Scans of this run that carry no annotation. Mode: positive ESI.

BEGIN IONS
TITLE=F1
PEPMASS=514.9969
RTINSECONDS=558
104.9925 80
105.0999 11
128.9532 14
129.9909 11
132.9889 11
149.0646 12
184.8882 29
185.8919 14
186.9977 100
187.9963 30
228.9929 11
253.9494 11
266.8949 22
269.0034 43
270.0081 17
383.2797 11
387.7881 11
412.2583 11
END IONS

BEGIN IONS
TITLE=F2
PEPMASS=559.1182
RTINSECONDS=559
149.0451 31
184.8902 36
209.0294 39
223.0619 41
228.9868 44
267.0030 34
268.0221 28
269.9071 30
281.0569 44
282.0544 39
283.0451 40
285.0117 35
355.0832 28
357.0745 100
358.0747 32
371.1662 78
373.1039 42
418.9756 29
END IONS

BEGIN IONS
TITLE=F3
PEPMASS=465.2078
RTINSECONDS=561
104.9903 16
105.9984 16
133.0946 15
156.0894 13
171.1339 10
186.9960 15
300.0593 13
301.2135 100
302.2178 65
303.2471 10
324.0042 15
341.2666 24
350.1322 10
357.1362 13
383.2293 11
384.2265 12
385.3011 11
406.2165 12
END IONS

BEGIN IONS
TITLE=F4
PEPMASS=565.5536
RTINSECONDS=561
184.8896 12
186.9973 17
188.8319 11
262.8743 11
281.2495 12
282.2802 55
283.2835 25
299.3069 21
300.3053 14
309.3316 22
310.3167 100
310.3575 12
327.3455 33
328.3460 19
328.3800 12
358.1516 12
487.1195 12
551.4072 12
END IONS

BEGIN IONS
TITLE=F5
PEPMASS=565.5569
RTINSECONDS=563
104.9896 13
137.0000 13
184.8904 13
186.9965 15
197.2165 13
213.1159 15
254.9934 17
282.2818 100
299.3054 16
309.2871 13
309.3249 22
310.3118 73
311.3188 21
327.3414 24
328.3539 25
381.2428 15
506.4477 12
562.1349 13
END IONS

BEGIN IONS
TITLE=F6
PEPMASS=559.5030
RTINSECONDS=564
158.8468 43
184.8883 71
207.0345 48
227.1911 47
228.9852 100
239.1325 44
252.8796 44
272.2680 57
292.8453 49
301.2695 43
357.0723 45
373.8896 51
510.3617 47
518.3306 45
520.1975 49
539.4163 47
557.4613 43
557.6069 59
END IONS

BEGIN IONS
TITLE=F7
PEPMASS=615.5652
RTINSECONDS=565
134.1404 55
148.0733 56
149.1302 50
166.0829 55
186.9987 100
188.1193 54
191.0325 56
226.8781 73
228.9854 71
266.8925 95
267.0011 61
283.2840 52
328.9878 50
342.8660 50
348.9016 68
357.0818 63
371.1615 64
552.0651 51
END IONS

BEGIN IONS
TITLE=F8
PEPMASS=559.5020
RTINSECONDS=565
121.0685 41
162.9939 43
186.9961 55
187.9148 48
202.9403 48
224.8800 47
227.0502 51
228.9843 100
278.9895 42
282.2775 50
285.0237 41
327.0609 44
473.3708 46
474.3491 57
475.3544 46
501.4119 39
510.8469 39
557.4800 58
END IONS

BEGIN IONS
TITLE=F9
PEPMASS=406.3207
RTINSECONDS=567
90.9712 15
104.9906 39
105.9986 17
137.0931 14
173.0248 17
182.8895 15
187.0027 25
197.9629 15
207.8795 16
222.9104 22
241.0307 15
266.1895 15
291.8866 19
327.1475 15
346.7804 18
360.3269 100
361.3292 39
404.2155 20
END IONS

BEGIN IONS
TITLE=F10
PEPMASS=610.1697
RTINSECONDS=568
147.0673 24
222.0786 26
239.0963 28
281.0560 30
281.2953 35
282.2820 100
285.0100 44
299.0700 55
300.0685 27
310.3139 73
327.3360 64
347.7984 30
355.0732 85
356.0765 27
415.0371 30
531.2606 40
532.2770 24
565.5717 79
END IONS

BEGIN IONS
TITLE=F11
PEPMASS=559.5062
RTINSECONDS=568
129.9905 13
133.1006 14
184.8921 27
186.9957 12
226.8766 13
228.9893 26
272.7047 15
277.0136 12
290.8547 15
305.1617 13
310.9940 15
371.1694 19
371.2413 14
375.1906 13
404.2232 13
473.3668 14
512.3225 14
559.5139 100
END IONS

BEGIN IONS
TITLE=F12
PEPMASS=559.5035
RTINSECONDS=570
133.0164 37
151.1110 34
184.9090 37
187.0052 39
221.1144 35
228.9835 100
229.9839 37
266.8914 58
269.0076 63
285.0469 36
292.9572 37
308.2991 60
357.0681 35
397.0342 36
491.3589 36
501.3446 36
519.2700 35
557.4747 41
END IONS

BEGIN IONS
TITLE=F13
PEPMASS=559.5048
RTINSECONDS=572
123.1185 68
146.9791 72
161.0170 68
164.9954 100
172.9827 68
187.0056 70
228.8875 74
266.9002 77
269.0062 77
293.9930 74
313.1364 96
393.0189 96
414.0650 95
453.1696 79
499.4143 70
510.3343 75
556.4894 77
557.4193 79
END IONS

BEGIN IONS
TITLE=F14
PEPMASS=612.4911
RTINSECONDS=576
133.0848 46
147.0632 26
186.9927 45
221.0860 34
239.1027 34
281.2988 39
282.2795 83
299.0642 46
299.3079 45
300.3118 29
309.3299 30
310.3119 100
327.3418 33
355.0738 75
356.0777 49
415.0453 33
565.5654 63
566.5659 29
END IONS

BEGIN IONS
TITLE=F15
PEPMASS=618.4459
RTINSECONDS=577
186.9832 12
204.9874 15
211.9961 13
226.8758 19
227.1904 12
228.2047 14
230.2339 15
310.9860 13
371.1558 16
372.1537 14
385.1927 13
393.9710 19
539.9967 17
615.5854 100
615.6673 14
616.4088 16
616.5783 88
616.6541 18
END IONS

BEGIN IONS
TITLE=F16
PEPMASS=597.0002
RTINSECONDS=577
104.9918 21
129.9893 24
184.8896 34
186.9939 60
226.8789 15
266.9044 16
267.9078 14
268.9996 100
270.0018 17
280.2622 15
309.3331 20
310.3151 50
311.3181 17
313.3260 14
327.3284 26
348.9025 22
395.1539 20
484.4709 14
END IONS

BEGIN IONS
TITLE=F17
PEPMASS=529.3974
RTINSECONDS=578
113.0591 80
128.9539 78
162.9023 86
185.8892 73
186.9965 92
224.8976 86
269.0028 71
282.8654 73
283.0293 100
283.2569 78
286.9806 76
301.2207 78
343.1307 81
361.2247 73
364.9988 80
386.1695 86
397.2164 75
473.0457 76
END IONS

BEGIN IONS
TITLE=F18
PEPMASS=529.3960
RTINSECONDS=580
122.9862 89
130.9921 76
164.9265 73
186.9917 100
214.9631 70
217.0967 71
221.1175 84
236.1374 84
266.9035 79
302.8730 78
304.9842 71
305.1856 73
341.1264 73
366.8169 78
367.1983 98
371.1221 73
386.1912 73
449.1233 78
END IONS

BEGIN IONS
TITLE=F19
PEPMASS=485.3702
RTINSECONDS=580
104.9909 100
123.0744 65
129.9916 69
177.1081 77
184.8940 80
186.9917 75
195.9672 66
224.1945 60
237.7506 89
269.0016 85
303.2538 63
344.7943 62
345.0676 74
369.3735 62
402.3857 68
405.3149 63
465.0581 63
483.3443 62
END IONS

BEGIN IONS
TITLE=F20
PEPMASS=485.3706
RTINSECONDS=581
104.9900 89
166.1468 49
172.9774 58
184.8918 100
185.8919 67
186.9970 86
227.1938 58
230.0321 71
324.8168 52
343.2118 73
346.0950 58
364.8697 66
367.2056 58
417.1498 58
435.4150 69
447.4095 64
462.4618 66
483.4919 70
END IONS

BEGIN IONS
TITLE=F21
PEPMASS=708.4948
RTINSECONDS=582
439.2029 26
440.2080 10
495.2682 100
496.2711 26
497.2812 10
551.3320 94
552.3348 43
553.3416 11
607.3912 76
607.4717 6
608.3964 30
609.3991 4
663.4564 66
664.4559 34
665.4579 6
705.5121 4
END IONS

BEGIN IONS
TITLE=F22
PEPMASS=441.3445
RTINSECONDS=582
121.0902 84
184.9820 71
197.0067 50
237.0579 65
252.1555 44
259.0767 71
277.0958 52
299.2945 66
310.3117 73
316.1944 42
357.1373 61
359.1504 74
385.1880 100
394.3205 55
396.3568 44
398.0252 65
405.3065 56
438.2368 73
END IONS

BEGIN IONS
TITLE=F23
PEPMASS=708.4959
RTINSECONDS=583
228.9879 4
383.1425 9
385.1807 5
439.2034 21
495.2677 100
496.2691 40
497.2666 8
551.3317 97
552.3317 39
607.3930 88
608.3975 38
609.3983 12
663.4538 86
664.4557 39
665.4660 10
END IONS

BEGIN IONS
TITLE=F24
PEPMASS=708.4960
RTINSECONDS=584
184.8878 7
363.1739 6
383.1418 7
439.2050 16
440.2081 11
495.2672 100
496.2704 24
497.2693 4
551.3333 87
552.3329 42
553.3283 15
607.3941 75
608.3957 39
609.3990 11
663.4547 60
664.4581 44
665.4605 13
END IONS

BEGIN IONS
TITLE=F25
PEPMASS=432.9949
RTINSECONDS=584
104.9915 48
170.0917 10
175.9692 12
178.1177 11
184.8899 49
185.0713 10
186.9960 100
187.9975 13
188.9962 12
209.0362 14
266.8985 21
269.0057 49
291.8793 11
307.8913 11
355.2929 15
363.1851 12
430.2684 11
431.2907 11
END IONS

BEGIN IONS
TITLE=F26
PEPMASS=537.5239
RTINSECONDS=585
129.9952 17
135.0747 10
186.9896 17
255.1898 10
255.7301 12
270.0050 9
281.0390 9
281.2960 24
282.0563 9
282.2811 100
283.0327 9
283.2896 17
299.0547 13
299.3139 17
373.1665 10
385.1792 9
404.1944 10
456.3328 11
END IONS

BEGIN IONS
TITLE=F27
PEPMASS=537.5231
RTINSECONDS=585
114.0954 10
184.8899 12
184.9198 9
186.9985 16
210.9294 9
240.7432 9
266.8919 10
281.3035 23
282.2812 100
283.2839 31
293.9969 12
295.0917 9
299.3121 32
371.1769 12
373.1713 11
385.1717 10
420.3116 9
535.4601 9
END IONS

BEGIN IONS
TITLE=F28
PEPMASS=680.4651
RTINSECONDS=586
104.9885 10
129.9894 7
186.9980 16
268.9961 24
433.0126 14
439.2015 10
440.2068 8
495.2665 70
496.2683 29
551.3296 100
552.3375 20
553.3262 9
607.3909 68
608.3915 26
609.3965 10
663.4599 51
664.4554 29
665.4540 10
END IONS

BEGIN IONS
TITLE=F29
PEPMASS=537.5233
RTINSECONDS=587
79.1055 9
104.9936 16
129.9901 8
162.0605 9
184.8915 25
186.9946 19
211.9919 8
264.9313 9
277.1186 9
281.2951 27
282.2835 100
283.2817 24
293.9867 10
294.0142 10
299.3047 10
310.3375 10
327.3442 9
329.8892 9
END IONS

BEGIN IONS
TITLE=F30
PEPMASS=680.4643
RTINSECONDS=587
186.9978 19
268.9983 13
439.2027 24
440.2170 20
495.2665 100
496.2738 22
497.2778 9
551.3292 81
552.3314 32
553.3244 9
607.3950 94
607.4733 10
608.3971 57
609.4028 10
663.4520 76
664.4609 30
666.4641 9
678.4815 10
END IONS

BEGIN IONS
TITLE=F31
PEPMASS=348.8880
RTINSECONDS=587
88.9452 15
104.9926 68
128.1420 13
129.9977 15
149.0254 10
182.8968 11
184.8866 34
184.9845 10
185.8916 23
186.8934 10
186.9152 10
186.9977 100
202.8916 10
243.2020 12
247.9010 10
275.2383 13
306.1411 11
347.2682 12
END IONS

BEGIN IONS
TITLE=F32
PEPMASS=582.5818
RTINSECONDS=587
107.9646 8
128.0498 8
184.9709 9
186.9935 10
252.8947 9
268.9966 22
281.2967 25
282.2795 100
283.2826 40
299.3065 49
299.3526 8
310.3025 8
311.3245 8
503.2602 8
519.2758 8
537.5389 30
538.5317 17
579.6258 8
END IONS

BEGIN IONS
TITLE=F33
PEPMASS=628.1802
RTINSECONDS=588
149.0480 13
223.0657 77
224.0625 14
225.0502 13
267.0005 26
281.0535 23
285.0110 42
286.0115 14
299.0630 50
341.0226 18
343.0192 12
355.0722 100
356.0747 37
357.0694 29
359.0305 31
371.1017 17
372.1020 16
430.0946 12
END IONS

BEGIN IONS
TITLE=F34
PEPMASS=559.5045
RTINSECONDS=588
68.9362 63
128.9582 56
194.0007 53
197.0399 76
210.8943 51
211.9931 60
225.1000 49
227.0315 52
228.9858 100
236.9870 49
282.2832 56
402.8035 54
403.1867 53
403.2162 62
499.9642 52
515.3334 52
557.4391 91
557.4948 79
END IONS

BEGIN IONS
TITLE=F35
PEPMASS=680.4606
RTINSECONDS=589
104.9889 8
208.7600 8
214.9830 7
269.0052 15
346.7793 7
385.2015 7
439.2039 22
440.2086 12
495.2673 86
496.2676 35
551.3302 100
552.3353 46
553.3340 13
607.3894 96
608.4012 29
609.4009 21
663.4503 55
664.4561 27
END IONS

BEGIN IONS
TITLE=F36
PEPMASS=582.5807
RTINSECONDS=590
144.0952 4
184.8908 7
186.9969 5
273.0915 4
281.2989 20
282.2813 100
283.2827 34
284.2789 4
299.3060 46
300.3123 9
310.3094 8
537.5349 12
538.5420 5
END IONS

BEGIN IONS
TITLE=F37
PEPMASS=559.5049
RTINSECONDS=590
104.9880 35
143.1299 36
174.0930 37
184.8889 50
209.0329 57
228.9782 100
254.0216 40
268.9957 33
299.3318 38
343.0195 35
347.2124 34
353.1850 39
371.1671 60
371.2284 35
390.8958 33
404.2255 37
473.3476 35
557.4998 47
END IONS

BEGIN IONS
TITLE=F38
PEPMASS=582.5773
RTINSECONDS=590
186.9984 15
223.1916 4
269.0007 5
280.2642 6
281.2961 35
282.2811 100
283.2848 29
299.3073 64
300.3139 8
537.5359 21
538.5363 7
539.5335 6
END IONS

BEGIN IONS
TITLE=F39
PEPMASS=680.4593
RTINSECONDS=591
174.1245 8
186.9931 7
269.0020 16
309.2138 7
342.0111 7
427.4548 7
439.2016 24
441.2217 8
495.2674 100
496.2696 46
551.3286 79
552.3414 46
553.3270 15
607.3935 55
608.3942 34
609.3904 9
663.4561 59
664.4601 26
END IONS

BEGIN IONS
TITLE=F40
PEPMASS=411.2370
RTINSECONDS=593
104.9932 12
165.0665 10
166.0798 11
177.1287 11
184.8924 11
186.8960 13
208.1138 10
223.2183 13
261.0613 10
265.9030 11
273.7818 11
286.2192 10
300.3235 13
329.2432 100
330.2525 11
331.2593 12
369.1230 29
409.2747 10
END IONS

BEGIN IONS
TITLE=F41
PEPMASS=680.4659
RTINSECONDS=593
184.8860 9
327.0800 8
383.1556 8
439.2044 25
440.2085 8
460.0862 8
495.2660 97
496.2740 49
551.3282 100
552.3271 38
553.3460 12
607.3924 82
608.3942 33
609.4028 15
663.4562 54
664.4576 38
665.4605 10
677.4818 9
END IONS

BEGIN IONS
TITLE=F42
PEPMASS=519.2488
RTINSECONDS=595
186.9910 24
251.0518 20
251.1405 13
271.0115 14
288.3558 13
307.1109 60
307.1518 13
308.1091 37
311.2871 14
363.1710 100
364.1785 17
365.2903 15
366.1231 13
419.2354 41
471.1820 13
475.3009 33
488.7776 13
517.3708 27
END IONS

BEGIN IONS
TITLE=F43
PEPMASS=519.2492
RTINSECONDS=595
184.8908 9
186.9965 21
251.0480 42
307.1094 61
308.1154 23
357.1496 12
358.1591 12
363.1745 100
363.2940 11
364.1787 18
371.1595 9
407.1291 9
419.2323 22
420.2484 11
475.2950 23
503.2351 9
517.3722 13
517.4358 14
END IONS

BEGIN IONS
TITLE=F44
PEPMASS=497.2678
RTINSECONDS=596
148.0219 21
182.8941 21
184.8893 81
186.9938 58
251.0478 21
291.1112 21
307.1087 22
309.1018 21
346.7751 24
357.1535 26
364.2612 27
365.2036 21
385.1565 22
441.2167 100
441.3217 30
442.2210 47
443.2198 27
459.2050 24
END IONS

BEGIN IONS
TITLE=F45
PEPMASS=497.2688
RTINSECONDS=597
152.8464 17
183.1122 13
184.9276 17
199.1727 19
225.0673 13
291.1047 18
291.1319 24
308.1120 16
346.7940 13
365.1871 19
365.2262 14
385.1590 20
413.3307 15
414.3249 13
441.2150 100
442.2213 58
443.2190 19
459.2295 16
END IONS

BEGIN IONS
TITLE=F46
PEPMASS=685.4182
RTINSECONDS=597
496.2682 7
519.2622 100
520.2686 38
521.2661 5
601.2656 4
609.4089 5
647.3491 4
END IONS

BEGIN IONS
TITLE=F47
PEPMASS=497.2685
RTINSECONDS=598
90.0723 11
104.9893 13
132.9934 12
141.1317 11
158.9644 13
184.8857 19
219.2260 12
251.0957 11
307.1025 13
326.2160 11
363.1927 18
365.1850 11
389.4276 10
413.3280 14
441.2210 100
442.2206 21
481.4778 11
495.5618 15
END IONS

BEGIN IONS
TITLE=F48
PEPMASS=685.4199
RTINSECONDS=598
184.8907 5
519.2626 100
520.2671 42
521.2638 9
552.3330 6
601.2738 4
609.3887 6
END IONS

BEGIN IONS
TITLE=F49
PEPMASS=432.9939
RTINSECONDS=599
102.1238 7
104.9919 56
105.0124 11
149.0232 11
167.0295 8
184.8873 20
184.9764 9
186.9971 100
188.0105 9
224.8866 9
269.0006 18
271.0252 9
291.8008 7
320.2630 8
337.7881 7
349.2278 9
355.2813 8
388.3407 10
END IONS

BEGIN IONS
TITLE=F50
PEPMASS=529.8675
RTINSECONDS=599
104.9913 38
132.9864 34
133.0924 39
144.0745 100
166.0876 47
177.1051 37
227.0767 41
227.1935 38
233.1519 35
284.8202 48
304.9872 34
359.1562 33
385.1772 34
495.9356 34
523.4624 42
525.2946 43
526.3003 36
527.3339 35
END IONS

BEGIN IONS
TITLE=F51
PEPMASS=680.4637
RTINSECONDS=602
269.0000 11
357.1511 8
439.2044 33
440.2091 10
495.2681 68
496.2732 24
497.2733 8
519.2589 25
520.2656 9
551.3279 100
552.3356 32
553.3422 14
607.3901 81
608.3908 47
609.3920 10
663.4561 56
664.4601 24
665.4783 15
END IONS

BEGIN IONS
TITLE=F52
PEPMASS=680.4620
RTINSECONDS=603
383.1417 9
433.0011 12
439.1989 19
440.1980 11
495.2664 100
496.2685 36
497.2752 14
519.2632 36
520.2657 19
551.3282 86
552.3316 39
553.3363 12
607.3920 84
608.3907 66
609.3888 8
663.4514 94
664.4540 22
665.4662 14
END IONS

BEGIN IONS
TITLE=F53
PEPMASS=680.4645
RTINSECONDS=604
268.9966 12
383.1467 9
439.2032 21
441.2262 9
495.2681 100
495.3322 10
496.2721 31
497.2686 9
519.2587 25
551.3316 86
552.3318 40
607.3940 59
608.3967 33
609.3944 11
663.4468 45
664.4534 18
665.4480 9
665.4869 8
END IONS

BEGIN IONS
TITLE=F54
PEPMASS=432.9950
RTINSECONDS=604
46.9194 10
89.8855 10
104.9910 100
137.1323 11
149.0195 13
170.9692 10
182.9024 12
184.8917 94
186.9965 68
187.1881 11
266.8892 13
268.8884 11
269.0033 17
286.9871 12
304.2964 11
316.1942 13
351.2671 16
430.3091 13
END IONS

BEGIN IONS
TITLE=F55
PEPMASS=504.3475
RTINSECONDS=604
129.9992 13
144.0809 18
186.9995 15
197.1405 13
209.1193 12
235.0546 30
291.1151 75
292.1178 17
347.1755 100
348.1837 21
397.1764 13
403.2413 48
403.3469 13
459.3047 13
460.2975 13
501.3790 23
501.4273 15
502.3635 21
END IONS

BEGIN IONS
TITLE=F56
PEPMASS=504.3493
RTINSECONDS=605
118.9745 8
186.9967 6
235.0522 20
236.0568 10
237.0551 8
244.1239 7
289.3398 6
291.1156 38
292.1199 11
322.8017 6
341.2621 6
347.1794 100
347.2265 7
348.1824 27
349.1812 7
403.2417 38
404.2419 12
460.3064 14
END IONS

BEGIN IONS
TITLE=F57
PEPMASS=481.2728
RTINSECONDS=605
129.9830 91
154.9878 79
196.9562 80
227.2084 79
228.2137 71
235.0473 75
236.9912 71
237.0668 77
282.2734 88
293.1447 86
305.1329 75
315.1518 80
319.0008 71
320.1846 88
348.2361 82
361.1524 73
479.2370 100
479.3371 73
END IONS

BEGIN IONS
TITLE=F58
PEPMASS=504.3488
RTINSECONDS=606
95.0519 10
184.8869 16
186.8932 9
186.9967 13
190.0080 10
268.9941 10
270.0076 9
279.0317 11
291.0027 10
291.1190 32
292.1172 23
339.1559 13
347.1774 100
348.1805 14
385.2001 10
403.2418 18
459.3011 10
501.3661 13
END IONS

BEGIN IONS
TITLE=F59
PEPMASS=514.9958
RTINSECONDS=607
104.9922 44
107.9665 20
184.8911 60
186.9968 100
202.8913 22
222.8647 23
225.9001 20
269.0024 46
270.0061 28
291.8899 24
305.8971 24
316.9791 22
346.8824 22
348.9038 21
385.2116 23
429.3519 30
431.2576 22
513.4128 38
END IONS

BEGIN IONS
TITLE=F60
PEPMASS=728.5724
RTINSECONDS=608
127.1517 4
133.0870 15
177.1125 5
184.8907 8
185.1547 4
221.1392 6
253.2836 4
287.1518 5
309.1788 4
331.8784 5
625.4464 5
681.4373 4
685.4360 100
686.3564 4
686.4396 84
687.4437 16
711.5554 6
712.5626 5
END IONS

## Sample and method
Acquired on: impact
Extract: C18 solid-phase filter
Material: sea surface water
Method: injection 20 uL
Project: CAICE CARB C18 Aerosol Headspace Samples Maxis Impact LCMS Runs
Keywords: CAICE
Repository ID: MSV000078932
